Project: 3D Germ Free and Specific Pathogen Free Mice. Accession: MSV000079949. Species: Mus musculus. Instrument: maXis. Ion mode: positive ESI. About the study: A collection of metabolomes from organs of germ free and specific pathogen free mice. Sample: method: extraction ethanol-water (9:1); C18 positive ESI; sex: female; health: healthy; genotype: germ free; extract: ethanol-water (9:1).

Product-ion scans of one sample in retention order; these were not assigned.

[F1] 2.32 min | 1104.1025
183.0994	999
939.5508	130
184.1061	126
179.0724	123
146.9115	101
935.1750	101
806.8072	95
140.1391	82
1059.7211	82
180.0633	77
829.7451	77
322.9859	75
944.0163	75
981.6589	71
1049.3218	68
755.0089	66
894.6519	66
708.9935	64
874.7386	62
884.6731	55
943.9613	55
1040.9739	55

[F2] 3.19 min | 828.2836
350.1161	999
160.0443	238
106.0639	205
192.0510	177
167.9118	136
351.1207	122
195.9278	112
333.0939	109
115.0435	107
174.0497	107
464.0555	102
368.9905	97
191.0763	94
372.1053	91
223.0953	90
325.1147	87
467.1933	86
517.1205	86
352.1123	84
529.1793	84
211.0881	83
538.6873	83

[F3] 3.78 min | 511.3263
267.1565	999
181.0470	273
268.1590	230
199.0627	107
237.0726	107
249.0341	105
311.1744	105
177.0220	97
267.1919	95
248.1346	91
153.0656	89
163.0738	89
227.0649	87
78.9889	86
467.0667	85
99.0436	82
167.0320	82
267.0441	82
281.0750	82
295.0859	82
279.0656	81
55.0774	79

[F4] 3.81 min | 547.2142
547.2125	999
355.1885	201
165.0868	199
167.0654	199
475.1648	199
203.1043	193
237.1061	193
287.0954	187
282.9140	182
179.0749	179
205.0467	171
274.0966	171
348.9930	168
209.1229	165
233.0707	165
163.0711	157
368.8225	157
224.2667	154
273.0412	154
163.1041	151
487.0942	151
177.0668	148

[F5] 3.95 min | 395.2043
395.2037	999
337.1602	174
161.1327	169
270.0346	167
271.1431	167
99.0406	144
321.1701	142
110.0730	140
294.1647	140
214.0561	137
127.0019	135
150.9751	135
263.0862	135
393.1929	135
177.0168	133
189.0527	133
158.0789	128
147.1164	126
272.9562	123
137.0571	121
181.0517	121
291.0636	121

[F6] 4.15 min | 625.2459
181.0489	999
265.1421	452
233.0794	231
343.1015	193
193.0856	179
182.0533	169
413.2592	162
325.0891	148
241.1669	125
397.0115	123
417.1558	123
140.0449	113
147.1091	113
149.0960	109
439.0264	106
95.0470	102
176.0748	101
280.9582	101
363.0504	101
229.1213	99
259.0551	99
205.0866	97

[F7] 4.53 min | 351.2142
351.2149	999
114.0379	134
333.2119	126
131.8960	87
95.0470	78
125.0952	78
106.0655	76
156.0311	75
163.0814	75
191.0669	75
302.0999	74
157.0732	70
91.0549	69
127.0042	69
128.0502	68
148.0849	68
221.0752	68
267.0214	68
157.1081	67
160.0423	67
167.0142	67
173.0614	67

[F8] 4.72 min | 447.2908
447.2910	999
432.2552	201
122.0839	185
226.1103	183
174.9992	177
365.1403	170
179.1042	168
272.1519	168
137.1082	163
203.0619	150
86.0957	145
247.1240	143
135.0768	141
431.2402	141
445.2207	141
230.0218	139
297.1142	139
151.0189	136
175.0781	136
177.1278	136
196.1004	134
215.0197	134

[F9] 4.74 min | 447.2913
447.2893	999
231.1237	176
139.0760	144
274.0509	129
221.0930	127
163.1221	121
433.2521	119
112.9889	117
413.1867	116
224.0318	112
279.0624	111
280.1294	111
107.0882	107
249.1597	107
219.1406	106
275.1511	106
391.2343	106
287.0789	104
363.0960	104
183.0982	102
109.0639	101
264.1318	101

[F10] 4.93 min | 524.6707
160.0421	999
333.0954	335
114.0370	229
381.1588	173
334.0863	166
261.1072	162
522.3080	154
361.1446	151
106.0654	140
97.9036	136
394.1660	134
293.1717	132
363.1420	130
162.0388	126
145.0744	123
393.1559	123
296.1313	121
201.1266	117
350.0754	117
283.1634	115
322.1402	113
309.1689	112

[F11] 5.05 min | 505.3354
505.3343	999
267.1571	250
261.1127	146
227.1310	121
262.1107	99
382.1930	84
161.0924	80
165.0983	79
363.2440	78
183.0284	77
179.1045	75
488.2759	74
447.2873	72
489.5726	71
140.9263	70
299.7381	70
123.0413	69
215.0257	68
330.0767	68
355.1254	68
335.0903	67
107.0854	66

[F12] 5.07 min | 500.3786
261.1104	999
199.0121	163
261.0397	151
293.9775	144
262.1131	142
437.2379	140
425.2668	136
191.0067	134
127.0782	129
306.0901	129
317.1362	129
245.0695	123
277.1366	123
278.0474	123
438.2111	123
142.0921	121
217.1209	121
340.1271	121
231.9467	119
263.1175	119
267.1289	119
264.0157	117

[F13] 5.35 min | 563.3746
563.3758	999
561.3327	199
345.1159	121
343.0804	106
353.1086	102
99.0455	100
207.0984	100
285.0043	100
294.1678	100
123.0411	99
323.1786	99
171.1107	97
490.3595	96
351.1391	94
389.2587	94
412.4593	94
448.2878	94
451.7034	91
509.2817	91
247.1710	90
404.2408	90
267.1576	85

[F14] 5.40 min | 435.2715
435.2729	999
153.0508	221
433.2527	206
97.1064	187
150.0555	170
347.2239	153
317.1214	148
86.0440	144
161.0921	144
227.1252	131
231.0963	131
415.2384	131
308.1553	129
318.1736	125
417.2671	125
303.2028	122
278.1297	118
230.8299	116
345.2118	114
219.1727	110
405.2604	110
398.8989	107

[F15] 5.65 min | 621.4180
621.4175	999
413.2199	251
227.1238	226
619.3453	163
533.3948	147
213.0479	146
98.9724	139
593.3273	137
243.0443	123
144.0869	119
227.1635	118
425.2236	118
105.0715	116
241.1638	114
299.1461	112
485.3324	112
125.0959	111
131.0912	109
168.9335	109
210.0785	109
506.6609	109
361.0041	107

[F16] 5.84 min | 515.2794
269.1350	999
270.1376	172
382.3352	138
253.0972	135
304.1626	133
331.1860	128
163.0382	120
291.1957	119
143.0889	117
171.1160	113
191.1108	111
237.1579	111
279.1590	108
233.1225	102
461.2892	102
99.0416	101
125.0626	97
227.1038	93
242.9793	93
457.2465	93
233.0800	92
258.9143	92

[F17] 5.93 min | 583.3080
583.3053	999
395.2032	278
423.1956	212
409.2195	159
102.0734	150
201.0077	140
198.0901	128
107.0922	126
581.3128	122
408.2473	117
145.1003	115
201.1684	114
255.1251	108
513.3271	105
419.0009	103
393.1905	101
239.1183	100
309.0109	100
358.8205	100
333.1640	98
547.2518	98
213.0972	96

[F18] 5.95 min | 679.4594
679.4553	999
677.3875	178
269.1792	174
415.1607	161
314.1656	158
99.0456	156
336.1971	152
377.1341	143
425.2990	140
167.1092	136
557.3239	136
233.1528	134
301.2160	134
544.3124	134
564.0737	132
208.1239	127
627.3421	127
223.1519	125
323.1573	125
631.0020	125
677.3093	125
561.9700	123

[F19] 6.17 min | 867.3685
453.1671	999
454.1732	219
455.1688	140
456.1733	73
438.1947	63
455.2215	44
447.2661	42
453.4334	41
457.2553	41
350.1680	40
551.1142	38
437.1941	38
246.0817	37
277.2092	37
392.2298	35
93.0652	35
170.1138	35
219.1318	35
452.9045	35
645.2885	34
398.2723	32
455.2554	32

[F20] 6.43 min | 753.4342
437.1942	999
337.1026	760
338.1058	322
438.1989	210
437.2660	119
189.1570	108
439.2083	107
389.1148	101
277.2197	98
580.2700	95
167.1020	89
249.1802	89
85.0643	88
184.0790	88
463.2693	88
219.1469	85
215.1369	83
235.9329	83
589.2638	83
269.2126	82
227.1343	81
294.2301	81

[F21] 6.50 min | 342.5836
149.0594	999
105.0340	657
238.9978	331
220.9890	325
265.0054	281
195.0146	251
267.0063	236
284.0362	229
285.0235	222
340.1145	203
176.9976	181
108.9706	150
125.0917	142
266.0060	142
283.0215	142
135.0793	137
339.0941	133
196.9675	129
229.0314	122
296.2929	122
109.0993	116
150.9850	116

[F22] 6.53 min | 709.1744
337.1036	999
399.0728	185
417.0903	180
338.1100	146
519.3220	98
362.1688	88
410.0577	76
379.2192	73
381.1871	73
157.1182	69
583.3425	69
235.1424	67
179.0007	65
375.0643	65
338.1539	64
637.3400	64
395.0321	63
159.1154	62
407.0037	62
217.1237	61
259.1354	61
295.1476	61

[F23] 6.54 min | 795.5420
795.5425	999
337.1010	252
205.0954	139
227.1282	127
498.3377	127
436.3195	125
348.1919	123
301.0749	118
153.0928	116
383.2196	113
742.4338	113
600.4330	111
221.0724	109
613.3660	109
657.9846	109
643.5780	107
793.4952	107
177.0883	106
400.2346	104
411.2940	104
338.1145	102
449.3033	102

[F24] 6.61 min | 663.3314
663.3354	999
475.2319	349
337.1047	252
353.1572	237
227.1216	178
625.2857	171
268.8922	164
109.1094	161
252.9579	161
167.0809	159
182.1015	156
249.1158	156
265.1729	156
519.3165	156
234.9653	154
241.1051	154
143.0698	151
342.2378	151
193.0834	147
97.0653	144
151.1068	144
323.1607	144

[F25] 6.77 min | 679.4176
679.4201	999
207.1413	161
250.1488	159
369.2005	149
563.0964	141
254.1449	139
215.0954	137
432.2881	137
677.3525	137
153.1270	133
233.1496	133
424.3154	131
227.1665	129
133.0650	127
435.3270	127
147.1380	125
181.1585	125
266.1416	123
300.2403	123
503.2524	123
221.1164	121
491.3245	121

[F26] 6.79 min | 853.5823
853.5824	999
849.4600	264
87.0426	180
275.2068	166
211.1515	161
317.1992	161
478.3506	159
214.1285	157
233.1344	157
435.2689	157
429.2844	154
743.0664	154
183.1276	145
371.1587	145
165.0872	143
433.2929	143
771.4554	140
107.0490	138
123.0416	136
131.0821	136
261.1355	136
851.5502	136

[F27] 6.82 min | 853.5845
853.5833	999
115.0392	187
357.1731	157
417.2286	155
168.0999	138
844.1615	136
107.0470	134
109.1002	130
383.2307	130
147.0753	126
573.3552	126
145.0908	124
297.1517	122
397.2213	122
239.1183	120
312.1743	120
313.1866	120
835.5262	120
169.0807	118
363.0047	116
775.4471	116
210.1418	114

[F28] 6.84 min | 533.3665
533.3646	999
531.3311	130
121.1019	111
345.2491	111
287.1799	109
142.0161	106
151.1240	105
238.1297	105
265.1051	100
333.2332	100
209.1605	99
123.0853	98
173.1294	95
263.1151	95
214.0327	93
424.7213	93
301.1988	92
215.1772	90
321.0524	90
123.0456	89
394.9982	89
477.0868	89

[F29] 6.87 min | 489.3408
489.3390	999
301.0992	161
420.1846	160
201.1096	124
145.1006	118
303.0166	117
213.1121	111
183.1146	109
319.1181	106
383.1473	104
434.3870	100
486.8409	100
93.0826	99
183.1388	97
187.0738	97
272.9926	97
371.1612	97
442.1857	95
215.0958	93
372.1698	91
470.3036	91
437.1942	90

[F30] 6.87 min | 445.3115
445.3125	999
85.0330	94
157.8792	81
145.0983	79
227.0772	75
197.0236	74
255.1796	73
377.1926	71
115.9752	70
135.0909	69
275.1844	60
319.1963	57
355.8827	57
319.0223	55
190.0135	54
425.3980	54
123.0943	50
128.9543	50
245.0695	50
254.8938	50
309.1234	50
441.2182	49

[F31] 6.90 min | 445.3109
445.3146	999
258.1666	132
139.0752	117
297.1281	102
99.0417	100
245.1902	100
401.1537	100
329.1924	98
385.1677	97
322.0186	95
160.0973	93
211.0797	91
386.9643	90
226.0806	88
319.1818	88
366.1593	86
149.1026	83
167.0143	81
185.1320	81
357.2337	81
403.2147	81
151.1485	80

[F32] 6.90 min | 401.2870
401.2884	999
296.2940	240
149.0978	159
233.1591	145
123.1163	143
301.1127	135
209.1002	129
250.9389	129
239.1432	117
83.0485	111
121.0254	107
189.0118	103
348.0324	101
351.1544	99
127.0737	97
340.0939	97
357.2224	97
228.0275	95
118.0717	93
198.1827	93
202.0069	93
267.1417	89

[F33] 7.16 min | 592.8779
188.1032	999
591.3571	581
291.2287	511
365.1365	507
177.1102	485
209.1189	462
247.2053	444
232.1287	440
163.1095	403
89.0591	399
451.2275	391
177.1333	380
453.2136	328
366.1407	320
133.0875	294
204.0718	294
305.1587	283
145.0742	276
162.0019	272
166.0899	268
405.2372	268
468.2106	265

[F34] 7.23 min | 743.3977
483.3665	999
484.3721	269
365.1347	228
227.1279	207
707.2905	169
239.2370	166
401.0940	164
364.9812	162
349.0456	135
290.1826	132
441.2663	132
197.1152	130
209.1175	128
319.2138	120
123.0457	119
537.4108	117
345.2050	115
111.0827	111
125.0960	109
228.1266	109
429.2810	109
187.0166	107

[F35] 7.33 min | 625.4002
365.1427	999
623.3331	308
107.0820	228
623.4228	217
110.1063	181
225.1100	176
253.0844	176
203.1497	168
119.0846	166
189.1263	166
372.1628	160
265.2149	155
149.0078	150
265.9114	145
389.2822	142
304.2144	140
525.3497	140
535.3016	140
541.2278	140
125.0977	137
197.1317	137
297.1038	137

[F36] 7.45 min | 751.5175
751.5193	999
711.3991	146
331.2262	129
719.5342	127
749.4508	126
361.2601	121
159.1204	117
229.1427	110
423.1991	110
717.4136	110
155.9865	109
329.1961	104
748.4529	102
249.0689	100
118.0934	99
411.3142	97
685.2247	97
748.6650	97
119.0892	92
169.0836	90
319.1855	90
388.1502	90

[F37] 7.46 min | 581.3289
581.3286	999
301.1415	538
302.1454	375
393.2246	195
173.1294	171
437.2091	171
283.0314	163
155.0939	158
170.1242	156
82.9452	154
97.1026	154
579.3135	154
371.2396	139
111.0785	134
211.0901	134
501.9874	134
227.2417	132
125.0982	130
578.9336	128
179.1123	124
221.0398	124
133.0812	121

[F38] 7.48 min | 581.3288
581.3267	999
301.1397	332
579.3497	260
211.0902	172
351.1579	147
460.3163	141
189.1100	138
393.2216	136
413.3077	134
144.0726	132
156.1205	130
227.1277	130
330.1197	124
406.2217	120
193.0955	117
269.1401	117
437.2158	117
236.9471	113
255.1792	111
147.0778	109
439.3472	109
396.6789	107

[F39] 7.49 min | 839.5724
839.5685	999
175.1492	119
89.0553	118
164.9372	111
431.3135	111
553.9735	109
651.5458	108
651.3009	106
837.5328	106
277.0966	104
783.6005	103
367.7355	101
691.6235	99
363.1602	98
496.0457	98
731.2260	98
192.0766	96
164.9194	94
311.1989	94
410.2380	92
479.3297	92
493.2383	92

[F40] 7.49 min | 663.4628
663.4613	999
184.0727	478
472.3441	130
595.3337	106
325.0504	103
136.0614	102
385.1830	100
661.4490	100
275.1674	99
109.1074	96
169.0938	96
307.2141	94
491.2757	94
163.8846	93
133.0995	91
247.1648	90
417.3142	90
567.2034	90
625.2965	90
104.9921	89
55.9928	86
263.1440	86

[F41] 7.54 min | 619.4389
619.4362	999
187.1497	108
316.8173	104
616.4316	99
184.0732	98
500.3051	94
577.1746	94
172.1082	92
359.1823	92
437.1875	92
242.2889	89
195.0636	88
141.1292	87
249.1063	87
617.1771	87
251.9727	84
123.0721	81
345.2306	81
548.9182	78
425.3565	77
238.9341	75
514.3774	75

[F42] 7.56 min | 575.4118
575.4135	999
251.0646	112
95.0818	107
267.1220	99
163.1118	92
123.0765	88
149.0588	88
177.1304	82
446.2112	81
405.2213	78
321.1913	76
221.1165	75
295.1507	75
527.3657	75
155.0146	73
573.3914	71
211.1286	69
139.0751	66
311.3005	66
331.2185	66
199.1380	65
267.0927	65

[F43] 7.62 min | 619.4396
619.4377	999
335.1809	53
602.8997	52
565.2250	51
121.0997	48
97.1006	47
329.9536	47
324.6778	46
159.1127	44
435.2859	42
134.0852	41
191.1383	41
584.5333	41
139.0751	39
149.0977	39
353.1910	39
342.0872	39
478.9991	39
519.3439	39
156.9188	38
523.2699	38
503.0745	37

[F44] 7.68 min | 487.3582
487.3592	999
207.0613	64
173.1267	58
469.3118	57
330.1991	56
241.1484	52
274.1823	52
311.2619	49
113.9631	48
117.9572	47
231.8706	47
216.1784	46
390.1457	46
121.0625	45
138.9227	45
142.9533	45
366.1932	44
449.2395	44
375.2063	43
393.1866	43
357.2446	42
324.9858	41

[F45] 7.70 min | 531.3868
531.3871	999
149.0177	41
109.1034	39
177.9755	37
507.9821	35
517.1720	34
387.2928	34
397.0435	34
256.9607	32
483.2767	32
107.0800	31
256.1265	31
261.1391	31
478.3426	30
333.6580	30
371.2013	30
154.1670	29
171.1161	29
356.0323	29
209.1289	28
409.3127	28
395.1642	28

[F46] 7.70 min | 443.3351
443.3344	999
385.1758	125
375.2374	88
326.2810	82
411.8503	81
203.0167	80
441.3203	78
223.0926	76
340.3322	76
357.2374	76
301.1437	73
203.1442	69
222.1642	66
242.3013	66
350.9570	54
403.7776	53
308.9802	50
157.1032	49
221.9066	49
333.1934	49
353.2285	46
387.3358	40

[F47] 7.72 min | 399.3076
399.3036	999
187.1416	138
215.0198	136
121.1007	123
233.0832	123
296.2961	119
339.2293	117
269.1403	111
222.0872	103
341.2423	101
231.0845	97
381.2607	97
131.0823	92
259.1417	90
307.2108	90
263.0765	88
181.0116	86
283.2651	84
283.2288	82
263.9251	76
397.1821	70
397.2917	60

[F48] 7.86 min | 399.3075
399.3083	999
296.2911	56
233.1769	51
358.1128	46
331.3919	44
392.7647	44
123.1161	43
215.0836	43
245.0672	40
132.0420	37
248.9742	34
321.7505	34
186.9809	34
373.2487	32
293.2275	29
239.1674	29
121.0952	26
235.1236	26
185.1344	26
172.1158	24
162.1155	16

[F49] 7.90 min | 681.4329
681.4329	999
679.4508	220
679.4129	122
325.2004	117
221.1992	78
507.3167	76
231.0480	74
569.1886	74
127.1183	73
283.1013	68
245.1244	66
663.0722	65
679.4231	65
221.1342	64
379.1363	64
247.0616	63
379.2893	63
249.1846	61
377.3039	61
193.1249	60
525.9559	60
193.1774	59

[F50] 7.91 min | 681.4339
681.4343	999
679.4244	87
325.1959	74
439.0847	57
99.0792	52
273.1859	45
227.1367	44
285.2494	43
491.3065	43
507.2294	43
343.9795	41
532.3348	40
186.1231	40
383.2036	40
233.1437	39
437.3162	39
453.3442	38
268.1333	36
417.3068	36
600.9050	36
275.2037	35
494.3135	34

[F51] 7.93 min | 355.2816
355.2814	999
107.0594	165
219.1199	155
346.3321	127
338.3364	122
201.1290	118
227.1428	115
147.1116	110
243.1157	96
309.2767	92
195.0275	89
320.2942	87
177.0194	85
324.3304	78
329.2535	56

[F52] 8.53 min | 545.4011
545.4020	999
123.0787	132
211.1489	128
143.0152	124
204.9273	124
387.2222	124
285.2428	121
238.9187	119
398.9905	119
422.7367	119
189.1101	109
229.1906	109
380.8221	109
483.3552	109
464.2870	107
304.8009	104
433.0782	104
299.1805	102
431.3120	102
323.2109	100
174.0513	96
331.2150	96

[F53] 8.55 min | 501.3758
501.3765	999
499.3547	193
95.0859	132
111.0870	119
110.1023	115
215.0054	115
499.3838	113
499.3192	111
221.2173	105
147.1166	103
266.1389	103
344.8027	94
108.0450	86
371.1672	84
313.1486	82
381.2416	82
242.1654	71

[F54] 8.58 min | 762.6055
184.0740	999
246.8153	164
320.1631	133
663.4165	133
252.1403	130
759.4774	124
394.2563	122
104.1061	116
157.1058	116
495.1570	114
112.0486	112
186.0773	111
361.1748	109
272.0770	105
190.1122	103
375.2301	103
759.5420	101
467.9743	99
296.0945	97
373.0039	97
394.3432	93
373.2650	92

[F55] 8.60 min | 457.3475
457.3514	999
455.3234	153
281.0680	123
133.0994	96
319.2524	96
203.0334	94
371.3272	94
411.2771	92
379.4149	87
251.1275	85
147.1187	81
121.0624	79
371.2697	76
372.1589	76
121.0996	74
440.3539	72
169.1608	69
370.3090	69
125.1225	67
239.1582	67
431.3669	65
241.1945	60

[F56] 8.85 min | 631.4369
631.4432	999
601.7242	196
351.2251	176
422.5080	167
487.3054	151
107.0882	149
227.0710	138
531.0014	131
629.4952	131
184.8913	129
135.0884	126
358.3466	124
359.2239	117
395.3302	117
396.2160	117
444.3741	117
336.1972	115
440.2562	115
357.1434	113
165.0905	110
349.2757	110
352.1981	110

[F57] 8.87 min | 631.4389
631.4354	999
396.3267	160
160.1198	148
249.1722	142
326.2522	137
207.1358	135
223.0955	135
363.2475	135
285.2616	133
411.2614	133
151.0141	127
149.1293	125
575.3735	125
150.8114	115
251.2254	115
288.1542	115
494.2853	115
179.0272	111
249.0278	111
460.7004	111
548.2943	111
200.8613	109

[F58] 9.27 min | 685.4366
685.4342	999
121.1000	159
135.0749	144
195.0946	141
216.9279	137
167.0737	133
369.2820	133
170.9657	129
275.1979	126
379.2188	126
683.8112	126
127.0784	122
228.1361	122
389.2522	122
568.3418	122
673.0264	122
186.1264	120
234.1897	120
142.1184	118
375.1613	118
111.0808	116
227.1254	116

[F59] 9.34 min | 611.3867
611.3854	999
87.0466	387
341.1799	254
258.1743	249
421.3484	198
88.0471	189
200.1194	184
109.0161	179
244.1615	172
511.3345	170
85.0623	165
467.4065	161
261.1756	158
376.3203	154
454.9776	154
171.0979	151
203.1279	151
204.1314	151
534.0520	151
229.1396	149
195.1720	147
239.0787	142

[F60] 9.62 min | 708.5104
663.4506	999
607.3924	752
664.4572	655
495.2686	388
551.3337	380
552.3349	342
233.1771	283
439.1976	255
608.3895	205
609.3956	203
665.4572	193
496.2619	173
705.4973	169
428.7746	147
607.4496	141
554.3411	131
405.1970	129
292.9081	121
552.4171	121
506.9120	119
232.9103	117
550.4399	117

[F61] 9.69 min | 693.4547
693.4558	999
505.3488	239
437.2125	144
691.4396	133
211.0922	107
551.3237	82
690.4954	80
608.3856	71
506.3379	67
195.0942	52
509.3782	52
544.4706	46
188.0129	46
691.5078	44
189.1129	43
205.7706	43
224.1063	43
321.8296	43
546.3833	43
53.0633	43
177.1280	43
438.2246	43

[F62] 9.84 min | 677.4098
551.3256	999
607.3871	915
495.2637	674
663.4590	491
677.4083	167
608.3853	154
439.1952	147
664.4573	142
552.3256	117
609.3833	90
343.4225	79
496.2747	78
185.1154	77
351.2207	75
495.3722	71
148.0338	66
87.0426	63
228.7420	61
399.1725	61
474.1510	59
602.7279	57
370.3431	56

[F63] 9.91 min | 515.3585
515.3572	999
417.2459	229
353.8532	148
346.2587	124
328.9223	118
469.4420	113
190.9079	111
239.0851	107
381.8048	105
318.8094	102
256.2597	100
388.9813	100
280.8689	98
469.3085	98
470.3124	98
513.4029	94
472.3062	92
348.3110	89
361.1940	89
474.2436	87
336.8176	85
456.1641	85
